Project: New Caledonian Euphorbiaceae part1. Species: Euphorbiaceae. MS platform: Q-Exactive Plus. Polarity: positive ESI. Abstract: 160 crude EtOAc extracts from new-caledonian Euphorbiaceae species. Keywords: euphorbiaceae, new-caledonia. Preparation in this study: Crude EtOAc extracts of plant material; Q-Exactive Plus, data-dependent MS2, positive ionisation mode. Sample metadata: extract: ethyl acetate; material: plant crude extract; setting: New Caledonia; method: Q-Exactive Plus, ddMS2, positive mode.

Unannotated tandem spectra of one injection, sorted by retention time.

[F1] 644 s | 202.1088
<pre>
    68.050 / 3
    79.030 / 4
    93.045 / 6
    119.060 / 4
    120.056 / 18
    121.064 / 4
    134.071 / 3
    145.101 / 3
    159.117 / 3
    161.082 / 100
    162.086 / 4
    175.098 / 3
    179.092 / 6
    202.109 / 13
</pre>

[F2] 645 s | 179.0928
<pre>
    56.014 / 31
    68.050 / 5
    95.061 / 27
    97.040 / 18
    110.071 / 9
    120.055 / 5
    136.087 / 14
    137.082 / 100
    138.102 / 7
    155.974 / 6
    161.082 / 5
    161.132 / 4
    162.102 / 8
    179.093 / 13
</pre>

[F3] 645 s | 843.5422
<pre>
    69.070 / 5
    81.070 / 3
    95.086 / 3
    165.091 / 3
    477.263 / 4
    491.206 / 8
    492.212 / 4
    503.243 / 100
    504.246 / 17
    521.254 / 30
    522.259 / 5
    537.251 / 6
    565.244 / 31
    566.248 / 6
</pre>

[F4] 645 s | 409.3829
<pre>
    69.070 / 23
    81.070 / 45
    95.086 / 100
    107.086 / 23
    109.101 / 87
    121.101 / 32
    123.117 / 38
    135.117 / 25
    137.132 / 43
    147.116 / 17
    149.132 / 28
    163.148 / 19
    191.179 / 16
    203.179 / 16
</pre>

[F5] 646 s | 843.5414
<pre>
    64.005 / 5
    69.070 / 4
    477.266 / 6
    478.270 / 3
    491.208 / 8
    492.211 / 8
    503.243 / 100
    504.247 / 59
    505.250 / 7
    521.254 / 29
    522.257 / 16
    537.249 / 6
    565.244 / 32
    566.246 / 20
</pre>

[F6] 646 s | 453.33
<pre>
    187.036 / 29
    208.883 / 18
    226.893 / 24
    285.815 / 20
    291.805 / 12
    308.807 / 64
    309.814 / 9
    318.791 / 100
    325.810 / 25
    326.816 / 16
    336.802 / 73
    359.817 / 8
    363.788 / 14
    381.799 / 14
</pre>

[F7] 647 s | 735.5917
<pre>
    69.071 / 4
    81.070 / 5
    93.070 / 4
    95.086 / 4
    107.086 / 3
    121.100 / 3
    145.101 / 3
    159.117 / 3
    245.151 / 15
    254.849 / 3
    479.350 / 100
    480.352 / 8
    675.501 / 4
    695.614 / 3
</pre>

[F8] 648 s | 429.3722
<pre>
    57.070 / 15
    69.070 / 6
    71.086 / 10
    85.101 / 9
    95.086 / 8
    109.101 / 7
    149.096 / 11
    163.111 / 15
    164.083 / 9
    165.091 / 100
    177.091 / 11
    191.106 / 11
    205.122 / 13
    311.294 / 9
</pre>

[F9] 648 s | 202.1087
<pre>
    68.050 / 1
    79.029 / 4
    93.045 / 5
    114.956 / 2
    119.060 / 3
    120.056 / 15
    121.064 / 5
    134.071 / 3
    145.101 / 2
    159.117 / 1
    161.082 / 100
    162.087 / 4
    179.092 / 5
    202.108 / 11
</pre>

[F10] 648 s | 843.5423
<pre>
    64.000 / 3
    69.070 / 2
    477.266 / 5
    491.206 / 8
    492.213 / 5
    493.265 / 3
    501.228 / 3
    503.244 / 100
    504.248 / 17
    521.255 / 30
    522.259 / 6
    537.251 / 6
    565.245 / 34
    566.247 / 6
</pre>

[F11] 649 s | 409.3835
<pre>
    67.055 / 14
    69.070 / 25
    81.071 / 56
    95.086 / 100
    107.086 / 26
    109.101 / 87
    119.086 / 13
    121.102 / 44
    123.117 / 33
    135.117 / 21
    137.132 / 45
    147.117 / 18
    149.132 / 38
    163.148 / 25
</pre>

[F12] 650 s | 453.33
<pre>
    187.036 / 21
    208.883 / 23
    226.894 / 18
    285.815 / 23
    291.804 / 20
    307.799 / 11
    308.807 / 65
    309.814 / 11
    318.792 / 100
    325.810 / 24
    326.817 / 17
    336.803 / 72
    363.789 / 16
    453.332 / 11
</pre>

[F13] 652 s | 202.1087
<pre>
    79.029 / 4
    93.045 / 6
    95.061 / 2
    114.956 / 3
    119.060 / 4
    120.056 / 16
    121.064 / 5
    134.071 / 4
    145.101 / 3
    159.116 / 2
    161.082 / 100
    162.087 / 3
    179.092 / 5
    202.109 / 13
</pre>

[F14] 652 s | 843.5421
<pre>
    69.070 / 2
    420.230 / 2
    477.266 / 5
    491.206 / 8
    492.213 / 5
    493.267 / 2
    501.230 / 2
    503.244 / 100
    504.248 / 17
    521.255 / 28
    522.258 / 5
    537.251 / 5
    565.245 / 31
    566.247 / 6
</pre>

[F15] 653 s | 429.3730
<pre>
    57.071 / 19
    69.070 / 5
    71.086 / 16
    81.070 / 8
    85.102 / 9
    95.086 / 10
    149.096 / 9
    163.112 / 17
    164.083 / 14
    165.091 / 100
    177.091 / 14
    191.106 / 15
    205.122 / 13
    311.294 / 10
</pre>

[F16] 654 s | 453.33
<pre>
    187.036 / 19
    208.883 / 19
    226.893 / 25
    285.814 / 22
    291.805 / 15
    308.808 / 59
    309.813 / 11
    318.792 / 100
    325.810 / 19
    326.819 / 12
    336.802 / 71
    359.817 / 7
    363.789 / 12
    381.801 / 10
</pre>

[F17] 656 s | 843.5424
<pre>
    69.071 / 2
    420.232 / 2
    475.251 / 2
    477.266 / 5
    491.206 / 9
    492.213 / 5
    493.268 / 3
    503.244 / 100
    504.248 / 14
    521.255 / 28
    522.258 / 4
    537.251 / 6
    565.245 / 31
    566.249 / 5
</pre>

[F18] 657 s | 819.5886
<pre>
    67.992 / 4
    69.071 / 4
    81.071 / 4
    95.086 / 5
    187.037 / 100
    188.043 / 5
    283.201 / 4
    315.782 / 4
    351.266 / 18
    420.386 / 3
    477.333 / 5
    655.543 / 33
    656.547 / 7
    819.585 / 5
</pre>

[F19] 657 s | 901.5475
<pre>
    473.192 / 4
    499.213 / 23
    517.223 / 25
    518.230 / 7
    527.209 / 5
    529.223 / 25
    535.236 / 6
    545.218 / 100
    546.222 / 16
    555.202 / 7
    563.229 / 6
    573.213 / 27
    574.216 / 5
    605.240 / 13
</pre>

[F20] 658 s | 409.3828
<pre>
    64.003 / 33
    69.070 / 26
    81.070 / 56
    95.086 / 100
    107.086 / 23
    109.101 / 62
    121.101 / 39
    123.117 / 40
    135.117 / 27
    137.132 / 51
    149.132 / 31
    161.132 / 15
    163.148 / 18
    231.210 / 28
</pre>

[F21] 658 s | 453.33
<pre>
    95.086 / 10
    187.036 / 41
    208.883 / 23
    226.893 / 21
    285.815 / 21
    287.831 / 13
    291.805 / 18
    308.807 / 71
    318.792 / 100
    325.812 / 22
    326.816 / 15
    336.802 / 91
    363.787 / 10
    381.799 / 13
</pre>

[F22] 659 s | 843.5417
<pre>
    69.071 / 4
    107.086 / 2
    475.251 / 2
    477.267 / 6
    491.206 / 7
    492.215 / 5
    493.266 / 3
    503.244 / 100
    504.248 / 17
    521.255 / 27
    522.260 / 5
    537.250 / 5
    565.245 / 32
    566.247 / 6
</pre>

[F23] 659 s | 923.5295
<pre>
    81.070 / 5
    93.070 / 2
    520.196 / 4
    521.191 / 2
    551.206 / 100
    552.209 / 18
    569.212 / 5
    585.209 / 5
    586.217 / 2
    595.195 / 27
    596.197 / 4
    601.239 / 6
    627.217 / 7
    645.234 / 10
</pre>

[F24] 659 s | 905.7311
<pre>
    67.055 / 5
    69.070 / 5
    78.906 / 6
    81.070 / 19
    107.085 / 5
    109.101 / 6
    420.772 / 5
    482.170 / 5
    530.982 / 6
    548.227 / 10
    905.736 / 100
</pre>
